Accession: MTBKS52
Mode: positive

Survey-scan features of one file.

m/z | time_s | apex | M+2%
186.150 | 996 | 1.6e1 | -
550.534 | 996 | 4.4e1 | -
607.592 | 996 | 3.7e1 | -
664.681 | 996 | 3.0e1 | -
609.624 | 996 | 2.9e1 | -
102.131 | 996 | 2.4e1 | -
651.650 | 996 | 2.0e1 | -
457.318 | 996 | 1.8e1 | -
485.380 | 997 | 4.2e1 | -
562.540 | 997 | 3.7e1 | -
215.127 | 997 | 3.0e1 | -
542.571 | 997 | 1.8e1 | -
644.617 | 998 | 3.1e1 | -
690.686 | 998 | 3.0e1 | -
522.503 | 998 | 2.8e1 | -
471.332 | 998 | 2.6e1 | -
338.343 | 998 | 2.1e1 | -
507.456 | 998 | 1.8e1 | -
549.514 | 998 | 1.6e1 | -
559.383 | 998 | 1.8e1 | -
520.488 | 998 | 1.8e1 | -
494.472 | 998 | 1.6e1 | -
158.969 | 999 | 4.1e1 | -
648.642 | 999 | 3.6e1 | -
660.648 | 999 | 3.3e1 | -
638.662 | 999 | 3.0e1 | -
534.504 | 999 | 2.3e1 | -
487.362 | 999 | 2.3e1 | -
553.553 | 999 | 2.2e1 | -
673.652 | 999 | 1.7e1 | -
564.554 | 999 | 5.1e1 | -
650.675 | 999 | 2.7e1 | -
658.635 | 999 | 2.3e1 | -
647.641 | 999 | 2.2e1 | -
651.667 | 999 | 1.6e1 | -
496.501 | 999 | 1.5e1 | -
279.162 | 1000 | 5.6e1 | -
265.966 | 1000 | 5.1e1 | -
618.603 | 1000 | 3.9e1 | -
520.265 | 1000 | 2.7e1 | -
611.624 | 1000 | 2.2e1 | -
603.579 | 1000 | 2.1e1 | -
688.686 | 1000 | 1.9e1 | -
471.322 | 1000 | 1.8e1 | -
523.514 | 1000 | 1.7e1 | -
689.687 | 1000 | 1.6e1 | -
338.348 | 1000 | 1.4e1 | -
783.589 | 1000 | 5.9e1 | -
650.647 | 1000 | 3.6e1 | -
784.572 | 1000 | 2.9e1 | -
637.643 | 1000 | 2.5e1 | -
546.490 | 1000 | 1.8e1 | -
226.956 | 1001 | 5.6e1 | -
552.548 | 1001 | 5.1e1 | -
569.588 | 1001 | 2.3e1 | -
554.562 | 1001 | 4.3e1 | -
182.195 | 1001 | 2.5e1 | -
508.492 | 1001 | 2.2e1 | -
551.542 | 1001 | 2.1e1 | -
419.321 | 1001 | 1.6e1 | -
582.601 | 1002 | 3.6e1 | -
588.562 | 1002 | 3.5e1 | -
524.523 | 1002 | 3.1e1 | -
676.677 | 1002 | 2.5e1 | -
591.573 | 1002 | 2.5e1 | -
617.585 | 1002 | 2.3e1 | -
577.558 | 1002 | 2.0e1 | -
624.645 | 1002 | 4.4e1 | -
660.638 | 1002 | 2.6e1 | -
672.647 | 1002 | 2.3e1 | -
528.546 | 1002 | 1.8e1 | -
710.658 | 1002 | 1.6e1 | -
658.621 | 1003 | 3.2e1 | -
548.524 | 1003 | 2.9e1 | -
102.128 | 1003 | 2.8e1 | -
556.573 | 1003 | 2.4e1 | -
605.592 | 1003 | 2.4e1 | -
692.697 | 1003 | 2.1e1 | -
704.712 | 1003 | 1.8e1 | -
622.620 | 1003 | 5.3e1 | -
590.565 | 1003 | 5.0e1 | -
645.621 | 1003 | 2.2e1 | -
485.355 | 1003 | 1.8e1 | -
129.987 | 1004 | 3.4e1 | -
570.587 | 1004 | 2.2e1 | -
684.650 | 1004 | 1.7e1 | -
566.575 | 1004 | 4.8e1 | -
536.516 | 1004 | 3.2e1 | -
588.553 | 1004 | 2.8e1 | -
804.549 | 1004 | 1.7e1 | -
634.627 | 1005 | 4.9e1 | -
265.962 | 1005 | 4.5e1 | -
552.557 | 1005 | 4.0e1 | -
565.556 | 1005 | 2.6e1 | -
600.563 | 1005 | 1.9e1 | -
469.933 | 1005 | 1.6e1 | -
457.305 | 1005 | 1.4e1 | -
592.577 | 1005 | 5.7e1 | -
604.582 | 1005 | 4.7e1 | -
554.568 | 1005 | 4.2e1 | -
607.591 | 1005 | 3.7e1 | -
146.986 | 1005 | 2.7e1 | -
652.680 | 1005 | 2.7e1 | -
628.568 | 1005 | 2.4e1 | -
583.613 | 1005 | 1.8e1 | -
217.105 | 1005 | 1.7e1 | -
730.721 | 1005 | 1.6e1 | -
618.599 | 1006 | 5.5e1 | -
229.142 | 1006 | 3.7e1 | -
647.631 | 1006 | 2.8e1 | -
621.431 | 1006 | 2.8e1 | -
362.930 | 1006 | 1.7e1 | -
576.553 | 1006 | 4.5e1 | -
129.991 | 1006 | 3.7e1 | -
441.313 | 1006 | 3.7e1 | -
603.565 | 1006 | 2.0e1 | -
668.611 | 1006 | 1.7e1 | -
552.548 | 1007 | 4.6e1 | -
644.623 | 1007 | 3.6e1 | -
616.591 | 1007 | 3.4e1 | -
663.682 | 1007 | 2.5e1 | -
564.555 | 1007 | 5.6e1 | -
582.597 | 1007 | 4.3e1 | -
595.603 | 1007 | 3.3e1 | -
621.615 | 1007 | 3.1e1 | -
534.503 | 1007 | 2.6e1 | -
688.681 | 1007 | 2.5e1 | -
520.480 | 1007 | 2.2e1 | -
543.121 | 1008 | 4.4e1 | -
512.530 | 1008 | 2.5e1 | -
623.623 | 1008 | 2.4e1 | -
656.614 | 1008 | 2.3e1 | -
550.178 | 1008 | 1.7e1 | -
592.585 | 1008 | 5.7e1 | -
674.658 | 1008 | 4.1e1 | -
441.305 | 1008 | 3.5e1 | -
539.174 | 1008 | 3.2e1 | -
524.514 | 1008 | 3.2e1 | -
637.658 | 1008 | 2.3e1 | -
419.320 | 1008 | 2.2e1 | -
589.533 | 1008 | 1.8e1 | -
499.383 | 1008 | 1.5e1 | -
542.117 | 1009 | 5.2e1 | -
568.588 | 1009 | 4.8e1 | -
538.534 | 1009 | 4.6e1 | -
526.535 | 1009 | 3.7e1 | -
609.614 | 1009 | 3.3e1 | -
536.520 | 1009 | 3.2e1 | -
556.580 | 1009 | 2.3e1 | -
622.629 | 1009 | 5.3e1 | -
393.299 | 1009 | 4.9e1 | -
634.636 | 1009 | 4.7e1 | -
550.530 | 1009 | 4.4e1 | -
664.683 | 1009 | 4.1e1 | -
662.658 | 1009 | 3.8e1 | -
621.441 | 1009 | 3.7e1 | -
633.611 | 1009 | 2.8e1 | -
457.312 | 1009 | 2.1e1 | -
689.687 | 1009 | 2.0e1 | -
594.592 | 1010 | 5.9e1 | -
566.571 | 1010 | 5.8e1 | -
554.557 | 1010 | 4.1e1 | -
548.520 | 1010 | 3.6e1 | -
526.541 | 1010 | 3.1e1 | -
686.662 | 1010 | 2.4e1 | -
690.683 | 1010 | 2.3e1 | -
542.558 | 1010 | 1.8e1 | -
544.473 | 1010 | 1.5e1 | -
580.590 | 1010 | 4.9e1 | -
546.499 | 1010 | 2.2e1 | -
714.712 | 1010 | 1.5e1 | -
273.172 | 1011 | 4.4e1 | -
579.574 | 1011 | 3.6e1 | -
583.593 | 1011 | 2.4e1 | -
182.193 | 1011 | 2.4e1 | -
610.633 | 1011 | 4.2e1 | -
638.653 | 1011 | 3.8e1 | -
562.529 | 1011 | 3.6e1 | -
633.622 | 1011 | 2.3e1 | -
612.630 | 1011 | 2.2e1 | -
684.637 | 1011 | 1.9e1 | -
531.396 | 1011 | 1.8e1 | -
730.740 | 1011 | 1.7e1 | -
257.135 | 1011 | 1.5e1 | -
680.705 | 1011 | 1.5e1 | -
590.557 | 1012 | 4.4e1 | -
635.637 | 1012 | 2.9e1 | -
539.548 | 1012 | 2.5e1 | -
338.343 | 1012 | 2.5e1 | -
625.656 | 1012 | 1.7e1 | -
716.703 | 1012 | 1.5e1 | -
528.546 | 1012 | 1.5e1 | -
660.644 | 1012 | 4.1e1 | -
638.669 | 1012 | 3.3e1 | -
524.524 | 1012 | 2.8e1 | -
664.675 | 1012 | 2.7e1 | -
217.111 | 1012 | 2.1e1 | -
584.497 | 1012 | 1.9e1 | -
215.127 | 1013 | 3.1e1 | -
593.577 | 1013 | 2.6e1 | -
586.539 | 1013 | 2.4e1 | -
304.978 | 1013 | 2.3e1 | -
496.482 | 1013 | 2.1e1 | -
471.337 | 1013 | 2.1e1 | -
647.441 | 1013 | 1.6e1 | -
620.613 | 1013 | 5.6e1 | -
550.539 | 1013 | 5.0e1 | -
427.292 | 1013 | 3.9e1 | -
536.523 | 1013 | 3.0e1 | -
229.143 | 1013 | 3.0e1 | -
637.646 | 1013 | 2.7e1 | -
674.667 | 1013 | 2.6e1 | -
498.502 | 1013 | 2.1e1 | -
570.591 | 1013 | 2.0e1 | -
590.576 | 1014 | 4.8e1 | -
129.990 | 1014 | 4.2e1 | -
649.643 | 1014 | 2.0e1 | -
584.609 | 1014 | 1.8e1 | -
622.622 | 1014 | 5.3e1 | -
582.599 | 1014 | 4.2e1 | -
607.594 | 1014 | 3.6e1 | -
430.915 | 1014 | 3.1e1 | -
609.621 | 1014 | 2.8e1 | -
525.521 | 1014 | 1.9e1 | -
528.554 | 1014 | 1.5e1 | -
630.596 | 1015 | 3.1e1 | -
430.924 | 1015 | 3.0e1 | -
524.516 | 1015 | 3.0e1 | -
600.555 | 1015 | 2.4e1 | -
567.572 | 1015 | 2.4e1 | -
520.489 | 1015 | 2.2e1 | -
182.188 | 1015 | 2.1e1 | -
562.540 | 1015 | 3.7e1 | -
692.708 | 1015 | 2.1e1 | -
597.611 | 1015 | 2.1e1 | -
645.623 | 1015 | 2.0e1 | -
217.102 | 1015 | 1.9e1 | -
539.536 | 1015 | 1.7e1 | -
603.572 | 1015 | 1.6e1 | -
594.603 | 1016 | 6.2e1 | -
564.546 | 1016 | 5.1e1 | -
624.644 | 1016 | 4.4e1 | -
158.965 | 1016 | 3.7e1 | -
616.588 | 1016 | 3.5e1 | -
362.936 | 1016 | 2.4e1 | -
561.519 | 1016 | 2.4e1 | -
646.633 | 1016 | 5.1e1 | -
623.646 | 1016 | 2.8e1 | -
553.553 | 1016 | 2.3e1 | -
605.579 | 1016 | 2.3e1 | -
583.580 | 1016 | 2.1e1 | -
661.647 | 1016 | 2.1e1 | -
551.540 | 1016 | 2.0e1 | -
645.609 | 1016 | 1.9e1 | -
614.564 | 1016 | 1.8e1 | -
537.523 | 1016 | 1.5e1 | -
648.646 | 1017 | 3.6e1 | -
574.535 | 1017 | 3.1e1 | -
510.503 | 1017 | 2.7e1 | -
581.586 | 1017 | 2.7e1 | -
508.496 | 1017 | 2.2e1 | -
399.311 | 1017 | 2.0e1 | -
535.499 | 1017 | 1.9e1 | -
718.718 | 1017 | 1.9e1 | -
197.976 | 1017 | 1.4e1 | -
441.306 | 1017 | 4.8e1 | -
821.544 | 1017 | 2.7e1 | -
720.744 | 1017 | 1.8e1 | -
485.360 | 1017 | 1.8e1 | -
533.476 | 1018 | 2.0e1 | -
570.601 | 1018 | 1.9e1 | -
559.370 | 1018 | 1.6e1 | -
593.403 | 1018 | 3.8e1 | -
391.285 | 1018 | 3.2e1 | -
129.987 | 1018 | 3.0e1 | -
619.445 | 1018 | 1.6e1 | -
211.169 | 1019 | 5.0e1 | -
390.301 | 1019 | 4.2e1 | -
212.201 | 1019 | 3.5e1 | -
285.189 | 1019 | 1.7e1 | -
376.322 | 1019 | 6.9e1 | -
193.163 | 1019 | 5.7e1 | -
268.266 | 1019 | 5.1e1 | -
254.252 | 1019 | 5.0e1 | -
240.236 | 1019 | 4.9e1 | -
282.276 | 1019 | 4.7e1 | -
175.150 | 1019 | 4.2e1 | -
248.167 | 1019 | 3.0e1 | -
198.188 | 1019 | 2.5e1 | -
296.296 | 1019 | 2.2e1 | -
173.136 | 1019 | 1.8e1 | -
149.029 | 1019 | 1.4e1 | -
376.316 | 1020 | 7.0e1 | -
337.321 | 1020 | 2.6e1 | -
649.654 | 1020 | 7.0e1 | -
226.181 | 1020 | 6.7e1 | -
221.174 | 1020 | 3.6e1 | -
578.560 | 1020 | 3.6e1 | -
249.172 | 1020 | 3.5e1 | -
575.533 | 1020 | 1.5e1 | -
294.169 | 1021 | 2.6e1 | -
566.566 | 1022 | 5.6e1 | -
634.631 | 1022 | 5.3e1 | -
551.532 | 1022 | 2.7e1 | -
304.973 | 1022 | 2.4e1 | -
525.517 | 1022 | 2.2e1 | -
498.904 | 1022 | 1.8e1 | -
550.538 | 1022 | 4.2e1 | -
639.665 | 1022 | 2.0e1 | -
413.272 | 1023 | 6.9e1 | -
265.967 | 1023 | 6.2e1 | -
636.645 | 1023 | 5.7e1 | -
667.698 | 1023 | 1.6e1 | -
599.531 | 1023 | 1.5e1 | -
158.969 | 1023 | 4.6e1 | -
660.641 | 1023 | 4.4e1 | -
644.616 | 1023 | 3.9e1 | -
102.129 | 1023 | 2.8e1 | -
399.308 | 1023 | 2.8e1 | -
575.419 | 1023 | 2.8e1 | -
581.580 | 1023 | 2.7e1 | -
471.343 | 1023 | 2.6e1 | -
692.719 | 1023 | 2.2e1 | -
658.641 | 1024 | 3.9e1 | -
621.620 | 1024 | 3.6e1 | -
567.574 | 1024 | 2.8e1 | -
546.504 | 1024 | 2.7e1 | -
704.710 | 1024 | 2.3e1 | -
673.640 | 1024 | 1.5e1 | -
662.661 | 1024 | 5.8e1 | -
554.557 | 1024 | 4.4e1 | -
548.514 | 1024 | 3.9e1 | -
593.411 | 1024 | 2.8e1 | -
215.129 | 1024 | 2.6e1 | -
197.975 | 1024 | 1.9e1 | -
527.539 | 1024 | 1.7e1 | -
186.152 | 1024 | 1.5e1 | -
507.459 | 1024 | 1.5e1 | -
591.571 | 1025 | 3.5e1 | -
469.922 | 1025 | 3.5e1 | -
537.524 | 1025 | 2.7e1 | -
583.604 | 1025 | 2.4e1 | -
629.584 | 1025 | 2.3e1 | -
547.506 | 1025 | 2.1e1 | -
444.336 | 1025 | 1.6e1 | -
634.626 | 1025 | 6.6e1 | -
538.536 | 1025 | 4.8e1 | -
562.536 | 1025 | 4.6e1 | -
616.579 | 1025 | 3.9e1 | -
548.523 | 1025 | 3.7e1 | -
607.594 | 1025 | 3.6e1 | -
688.679 | 1025 | 3.6e1 | -
229.143 | 1025 | 3.1e1 | -
551.534 | 1025 | 2.6e1 | -
558.504 | 1025 | 2.1e1 | -
556.587 | 1025 | 1.9e1 | -
530.847 | 1025 | 1.7e1 | -
522.503 | 1026 | 3.7e1 | -
670.625 | 1026 | 2.1e1 | -
1104.757 | 1026 | 2.0e1 | -
684.652 | 1026 | 2.0e1 | -
498.915 | 1026 | 1.8e1 | -
480.447 | 1026 | 1.8e1 | -
484.485 | 1026 | 1.7e1 | -
731.731 | 1026 | 1.5e1 | -
751.528 | 1026 | 7.1e1 | -
663.461 | 1026 | 6.6e1 | -
524.510 | 1026 | 3.9e1 | -
678.694 | 1026 | 3.3e1 | -
619.605 | 1026 | 2.8e1 | -
215.126 | 1026 | 2.8e1 | -
651.662 | 1026 | 2.7e1 | -
553.556 | 1026 | 2.6e1 | -
422.343 | 1026 | 2.4e1 | -
603.568 | 1026 | 2.4e1 | -
720.738 | 1026 | 1.9e1 | -
687.671 | 1026 | 1.8e1 | -
564.550 | 1027 | 6.3e1 | -
637.651 | 1027 | 3.7e1 | -
609.617 | 1027 | 3.6e1 | -
663.668 | 1027 | 3.2e1 | -
496.487 | 1027 | 2.6e1 | -
656.619 | 1027 | 2.0e1 | -
763.516 | 1027 | 6.5e1 | -
624.644 | 1027 | 5.0e1 | -
554.569 | 1027 | 4.5e1 | -
588.548 | 1027 | 3.8e1 | -
182.193 | 1027 | 3.4e1 | -
579.568 | 1027 | 3.3e1 | -
597.618 | 1027 | 2.7e1 | -
570.601 | 1027 | 2.3e1 | -
659.638 | 1027 | 2.2e1 | -
498.503 | 1027 | 2.0e1 | -
734.767 | 1027 | 1.9e1 | -
505.448 | 1027 | 1.6e1 | -
710.553 | 1027 | 1.5e1 | -
634.883 | 1027 | 1.5e1 | -
707.728 | 1027 | 1.4e1 | -
580.586 | 1028 | 7.5e1 | -
637.640 | 1028 | 3.5e1 | -
